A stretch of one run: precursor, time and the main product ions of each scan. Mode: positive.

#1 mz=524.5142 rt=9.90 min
188.026/21 189.049/3 264.029/2 278.240/2 365.181/6 379.168/10 411.196/69 412.202/17 413.076/4 425.228/100 426.238/22 427.271/4 466.288/2 505.255/5 506.288/3

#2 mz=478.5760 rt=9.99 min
229.258/2 238.166/3 243.120/7 256.212/2 323.276/3 324.263/3 337.238/100 338.261/22 367.086/5 417.156/4 441.343/2 443.314/3 452.279/6 459.208/5 459.364/3 460.236/92 461.230/25 462.199/4

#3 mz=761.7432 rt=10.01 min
284.111/6 302.143/4 402.141/100 403.179/24 504.297/54 563.198/44 564.207/13 565.178/2 601.228/5 661.251/5 662.232/2 663.167/4 664.165/3 743.385/2

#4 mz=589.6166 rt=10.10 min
265.113/57 268.132/9 297.143/40 298.158/8 315.189/5 325.145/100 326.139/21 343.139/14 344.132/13 472.274/16 473.208/5 490.214/82 491.174/29 561.287/84 562.190/25 562.345/6 563.270/6 571.291/8

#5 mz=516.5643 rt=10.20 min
233.099/12 234.203/3 238.222/2 256.109/3 279.132/100 280.137/13 385.157/2 403.166/42 404.034/4 487.991/4 488.299/10 489.270/6

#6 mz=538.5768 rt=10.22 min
188.012/14 189.059/3 278.221/2 379.280/7 425.224/100 426.199/27 427.204/6

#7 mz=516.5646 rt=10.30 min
233.120/7 238.144/2 256.129/4 279.133/100 280.111/15 403.145/36 404.206/5 488.281/16 489.323/5

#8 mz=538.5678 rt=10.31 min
188.044/10 379.226/5 380.270/3 425.204/100 426.204/24 427.217/5 480.337/3

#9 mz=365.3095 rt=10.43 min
206.084/11 229.219/12 243.081/100 261.972/16 268.959/12 275.147/11 283.834/17 287.118/15 289.085/12 292.013/13 302.741/14 321.053/13 330.343/19 333.131/14 339.303/20 345.182/13 348.054/12 363.428/17

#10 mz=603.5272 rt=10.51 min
233.250/4 268.163/4 279.142/41 280.185/10 297.181/32 298.168/8 325.195/76 326.152/26 343.141/21 344.125/8 373.180/9 472.271/16 489.299/5 490.170/100 491.192/24 575.247/73 576.285/32 577.261/5

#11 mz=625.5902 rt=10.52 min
301.080/8 347.155/16 348.121/3 365.190/4 366.202/2 466.237/14 467.178/3 494.240/2 511.189/2 512.193/100 513.183/29 514.264/5

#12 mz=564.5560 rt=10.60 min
233.117/9 234.059/5 258.013/3 279.136/87 280.115/16 286.137/8 287.067/2 304.127/15 433.152/3 450.366/2 451.190/100 452.180/26 453.229/3 536.301/33 537.297/17 538.276/2 546.260/2

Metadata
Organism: Fungi
MS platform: amaZon X
Preparation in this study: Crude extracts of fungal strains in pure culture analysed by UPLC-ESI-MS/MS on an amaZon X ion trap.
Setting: root endosphere isolate
Material: crude extract of pure fungal culture
Method: UPLC-ESI-MS/MS, amaZon X
Dataset: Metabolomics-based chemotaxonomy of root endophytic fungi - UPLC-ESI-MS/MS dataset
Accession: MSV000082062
